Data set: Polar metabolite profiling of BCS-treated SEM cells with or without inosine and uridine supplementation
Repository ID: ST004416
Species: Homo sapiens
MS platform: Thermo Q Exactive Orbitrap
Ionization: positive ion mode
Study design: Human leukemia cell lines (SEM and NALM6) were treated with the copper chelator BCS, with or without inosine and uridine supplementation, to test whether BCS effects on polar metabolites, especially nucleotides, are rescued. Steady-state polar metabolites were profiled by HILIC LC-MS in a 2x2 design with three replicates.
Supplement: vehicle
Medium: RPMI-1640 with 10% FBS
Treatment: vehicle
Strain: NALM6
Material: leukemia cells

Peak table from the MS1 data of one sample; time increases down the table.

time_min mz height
0.09 141.091 7.5e4
0.11 351.160 8.5e4
0.11 212.143 7.3e4
0.13 128.034 9.0e4
0.13 115.054 8.8e4
0.13 383.217 8.2e4
0.15 148.060 7.7e4
0.17 404.121 1.1e5
0.17 251.000 7.5e4
0.19 252.102 1.1e5
0.19 234.091 8.2e4
0.19 680.433 7.8e4
0.19 173.137 7.5e4
0.21 85.076 5.1e5
0.21 91.054 3.3e5
0.21 172.116 6.9e4
0.23 167.154 1.7e5
0.23 271.115 1.6e5
0.23 341.360 9.2e4
0.23 648.518 8.0e4
0.23 114.055 7.4e4
0.23 265.003 7.3e4
0.23 209.201 7.2e4
0.23 144.138 7.1e4
0.23 90.091 7.1e4
0.23 124.039 6.8e4
0.25 319.078 1.4e5
0.25 163.050 7.8e4
0.25 215.183 6.5e4
0.25 489.361 6.5e4
0.27 195.186 1.6e5
0.27 223.217 1.2e5
0.27 550.510 9.5e4
0.27 153.139 7.0e4
0.27 237.232 5.5e4
0.29 752.404 1.1e5
0.29 751.408 1.1e5
0.29 686.437 7.0e4
0.29 588.423 6.1e4
0.31 184.112 9.9e4
0.31 227.200 8.3e4
0.31 179.143 8.3e4
0.31 322.910 6.2e4
0.33 164.067 6.3e4
0.35 156.081 2.2e5
0.35 367.132 7.4e4
0.41 171.102 6.1e4
0.43 358.367 5.0e5
0.43 246.242 4.1e5
0.43 330.336 2.8e5
0.43 145.076 2.4e5
0.43 436.341 8.1e4
0.43 253.216 6.4e4
0.43 448.363 6.4e4
0.43 438.221 6.3e4
0.43 409.311 6.0e4
0.43 439.381 6.0e4
0.45 271.226 8.7e4
0.45 682.421 8.5e4
0.45 343.187 6.0e4
0.45 285.205 5.5e4
0.45 386.326 5.2e4
0.49 218.211 3.0e5
0.49 247.246 7.0e4
0.49 521.197 6.9e4
0.49 331.340 6.7e4
0.49 621.494 5.4e4
0.51 85.076 8.1e5
0.51 98.071 4.0e5
0.51 359.371 1.4e5
0.51 437.373 6.8e4
0.51 156.077 6.4e4
0.53 445.177 8.1e4
0.53 114.055 6.0e4
0.53 200.201 5.3e4
0.53 306.300 5.3e4
0.55 93.021 7.5e4
0.55 125.096 6.4e4
0.55 312.326 5.4e4
0.57 263.081 2.3e5
0.57 701.407 5.6e4
0.57 194.154 5.6e4
0.57 295.153 5.3e4
0.59 241.154 7.6e4
0.59 230.202 5.5e4
0.61 71.939 8.8e5
0.61 475.414 1.0e5
0.61 476.306 6.2e4
0.61 683.417 5.8e4
0.63 537.536 5.6e4
0.65 647.515 1.4e5
0.67 211.133 6.2e4
0.67 147.117 5.4e4
0.71 85.076 6.0e5
0.71 98.071 4.9e5
0.71 290.240 8.1e4
0.71 101.060 7.0e4
0.73 565.567 8.1e4
0.73 651.471 7.5e4
0.73 227.175 6.2e4
0.73 117.102 5.8e4
0.75 119.082 7.3e4
0.75 152.071 7.2e4
0.75 298.127 6.2e4
0.77 368.263 8.1e4
0.77 237.164 6.9e4
0.79 735.571 5.7e4
0.79 277.179 5.4e4
0.79 386.326 5.3e4
0.85 319.284 6.1e4
0.85 845.437 5.8e4
0.89 165.127 5.3e4
0.91 522.252 8.8e4
0.91 311.314 5.4e4
0.91 354.227 5.4e4
0.93 195.138 8.1e4
0.93 619.525 7.4e4
0.93 658.509 6.6e4
0.93 144.138 6.0e4
0.93 188.176 5.8e4
0.93 308.294 5.3e4
0.95 98.071 9.5e5
0.95 103.087 3.8e5
0.95 81.045 1.7e5
0.95 113.071 8.2e4
0.95 125.082 7.3e4
0.95 254.121 6.0e4
0.95 445.978 5.8e4
0.95 163.050 5.3e4
0.97 200.201 5.6e4
0.99 312.126 9.8e4
0.99 512.415 8.2e4
0.99 448.363 7.4e4
1.01 71.939 9.4e5
1.01 647.502 1.2e5
1.01 468.389 8.8e4
1.01 436.341 6.2e4
1.01 437.373 5.6e4
1.03 336.311 7.3e4
1.05 115.075 6.9e4
1.05 71.086 5.6e4
1.05 252.158 5.4e4
1.07 297.242 7.0e4
1.09 388.254 1.5e5
1.09 476.306 9.4e4
1.09 844.435 9.1e4
1.09 520.333 6.5e4
1.11 432.280 1.2e5
1.11 269.211 8.6e4
1.11 343.154 6.5e4
1.11 211.097 6.5e4
1.11 89.060 5.8e4
1.11 294.206 5.5e4
1.11 147.117 5.5e4
1.11 123.117 5.3e4
1.13 193.144 8.9e4
1.13 100.076 6.8e4
1.13 293.195 6.5e4
1.13 223.096 6.1e4
1.13 151.112 5.4e4
1.15 258.206 7.1e4
1.15 768.552 6.4e4
1.17 344.227 1.4e5
1.17 256.175 1.2e5
1.17 138.055 9.0e4
1.17 398.178 6.0e4
1.19 283.175 1.0e5
1.19 438.220 6.2e4
1.21 163.050 6.1e4
1.21 214.144 5.7e4
1.23 614.482 8.1e4
1.23 477.368 5.9e4
1.23 225.148 5.8e4
1.25 125.082 8.0e4
1.25 403.232 7.0e4
1.25 179.107 5.3e4
1.27 184.133 7.4e4
1.27 326.253 7.0e4
1.27 133.079 6.0e4
1.27 277.179 5.7e4
1.27 338.157 5.5e4
1.27 200.201 5.4e4
1.29 278.247 2.7e5
1.29 261.121 8.0e4
1.29 260.185 7.6e4
1.29 170.081 6.3e4
1.31 98.071 6.5e5
1.31 103.087 4.9e5
1.31 101.071 2.5e5
1.31 119.082 2.3e5
1.31 140.082 2.0e5
1.31 122.071 1.5e5
1.31 137.082 9.8e4
1.31 126.103 8.9e4
1.31 99.055 8.2e4
1.31 87.055 7.5e4
1.31 343.295 7.3e4
1.31 136.087 7.0e4
1.31 86.084 6.7e4
1.31 680.433 5.8e4
1.31 556.442 5.5e4
1.31 370.279 5.5e4
1.33 173.201 6.9e4
1.33 130.086 6.9e4
1.33 367.268 6.2e4
1.33 213.168 5.9e4
1.35 110.071 1.3e5
1.35 156.077 8.5e4
1.35 97.076 8.0e4
1.35 113.071 7.6e4
1.35 73.076 7.5e4
1.35 117.102 7.4e4
1.35 93.021 6.9e4
1.35 440.943 5.9e4
1.37 300.201 1.4e5
1.37 169.086 9.5e4
1.37 270.115 6.4e4
1.37 160.097 6.3e4
1.37 151.112 5.2e4
1.39 191.164 8.4e4
1.39 216.159 7.8e4
1.39 299.258 6.9e4
1.39 139.112 6.8e4
1.39 126.066 6.5e4
1.39 302.244 6.5e4
1.39 228.159 6.4e4
1.39 579.534 5.7e4
1.39 796.620 5.6e4
1.41 796.540 6.4e4
1.41 164.067 5.9e4
1.41 735.571 5.7e4
1.41 449.337 5.4e4
1.43 280.100 1.3e5
1.43 156.102 1.0e5
1.43 279.251 6.8e4
1.45 193.122 6.5e4
1.45 294.227 6.1e4
1.47 197.117 5.5e4
1.51 200.128 8.2e4
1.51 139.075 6.7e4
1.53 88.112 8.3e4
1.53 244.088 5.3e4
1.55 244.154 8.6e4
1.55 430.243 5.4e4
1.55 445.335 5.4e4
1.57 251.185 2.1e5
1.57 254.084 9.3e4
1.57 377.325 6.2e4
1.57 75.055 5.9e4
1.57 154.086 5.8e4
1.59 172.072 5.9e4
1.59 243.206 5.8e4
1.61 228.123 5.3e4
1.65 71.939 8.7e5
1.65 240.152 7.1e4
1.65 354.248 6.8e4
1.65 179.107 6.8e4
1.65 224.164 6.0e4
1.65 300.216 5.3e4
1.67 142.086 9.1e4
1.67 112.076 8.9e4
1.67 195.138 6.6e4
1.67 223.097 5.5e4
1.69 188.128 8.5e4
1.71 267.195 8.1e4
1.77 838.556 9.4e5
1.77 385.273 3.1e5
1.79 577.518 8.9e5
1.79 339.289 7.0e5
1.79 940.647 2.1e5
1.81 81.393 6.8e5
1.81 84.620 6.3e5
1.81 902.571 4.7e5
1.81 649.439 2.5e5
1.83 85.076 9.9e5
1.83 846.576 5.5e5
1.83 619.754 4.4e5
1.83 560.035 4.2e5
1.83 919.136 3.3e5
1.84 854.573 8.8e5
1.84 674.285 7.8e5
1.84 816.566 7.5e5
1.84 880.588 7.4e5
1.84 810.549 6.7e5
1.84 769.510 6.0e5
1.84 824.564 5.8e5
1.84 898.601 5.6e5
1.84 597.726 5.6e5
1.84 891.104 5.1e5
1.84 658.291 5.1e5
1.84 676.302 4.9e5
1.84 789.036 4.7e5
1.84 839.079 4.7e5
1.84 781.039 4.5e5
1.84 883.107 4.2e5
1.86 906.601 8.9e5
1.86 667.443 7.8e5
1.86 568.376 7.7e5
1.86 647.084 7.0e5
1.86 761.514 6.8e5
1.86 812.544 6.7e5
1.86 868.589 6.6e5
1.86 876.586 6.6e5
1.86 833.064 6.3e5
1.86 875.061 5.8e5
1.86 805.536 5.7e5
1.86 803.052 5.3e5
1.86 673.457 5.0e5
1.86 798.598 4.5e5
1.86 875.109 4.4e5
1.86 601.402 4.3e5
1.88 882.604 9.9e5
1.88 87.511 9.6e5
1.88 917.583 8.8e5
1.88 578.383 8.0e5
1.88 587.889 7.9e5
1.88 939.597 7.3e5
1.88 888.569 7.0e5
1.88 800.613 7.0e5
1.88 646.435 6.8e5
1.88 676.943 6.5e5
1.88 574.711 5.6e5
1.88 549.689 5.5e5
1.88 853.094 5.3e5
1.88 84.396 5.3e5
1.88 593.715 4.7e5
1.88 849.562 4.5e5
1.88 744.508 4.5e5
1.88 866.563 4.4e5
1.88 579.373 4.3e5
1.88 897.123 4.2e5
1.88 793.556 4.0e5
1.88 476.315 3.9e5
1.88 82.386 3.7e5
1.90 815.515 1.0e6
1.90 797.622 9.8e5
1.90 661.423 9.5e5
1.90 919.602 9.5e5
1.90 342.191 9.4e5
1.90 81.505 8.9e5
1.90 658.473 8.7e5
1.90 767.539 6.8e5
1.90 564.699 6.6e5
1.90 603.534 6.3e5
1.90 813.541 6.2e5
1.90 629.549 5.3e5
1.90 514.359 5.0e5
1.90 87.398 4.7e5
1.90 725.484 4.4e5
1.90 747.498 3.9e5
1.92 683.937 1.0e6
1.92 698.956 9.8e5
1.92 774.484 9.5e5
1.92 730.458 9.4e5
1.92 692.557 9.3e5
1.92 468.818 9.0e5
1.92 686.431 8.5e5
1.92 299.161 8.2e5
1.92 820.620 7.8e5
1.92 534.858 7.6e5
1.92 818.510 7.5e5
1.92 569.695 6.7e5
1.92 862.534 6.6e5
1.92 846.539 6.5e5
1.92 457.304 6.5e5
1.92 838.029 6.2e5
1.92 515.007 6.0e5
1.92 565.374 5.9e5
1.92 558.384 5.7e5
1.92 661.760 5.6e5
1.92 754.534 5.6e5
1.92 855.577 4.9e5
1.94 647.910 8.3e5
1.94 440.286 6.0e5
1.94 568.711 5.6e5
1.96 702.499 9.7e5
1.96 587.387 9.0e5
1.96 802.511 8.3e5
1.96 823.511 8.2e5
1.96 639.410 7.7e5
1.96 78.174 7.1e5
1.96 337.329 6.9e5
1.96 125.000 6.8e5
1.96 470.333 6.4e5
1.96 763.528 6.1e5
1.96 642.403 5.6e5
1.96 720.551 5.6e5
1.96 840.568 5.0e5
1.98 605.550 9.1e5
1.98 815.634 7.9e5
1.98 798.633 7.3e5
1.98 645.428 7.1e5
1.98 760.510 6.9e5
1.98 756.498 6.6e5
1.98 827.503 6.3e5
1.98 822.634 6.2e5
2.00 586.697 8.1e5
2.00 614.446 7.9e5
2.00 426.306 7.7e5
2.00 531.325 7.7e5
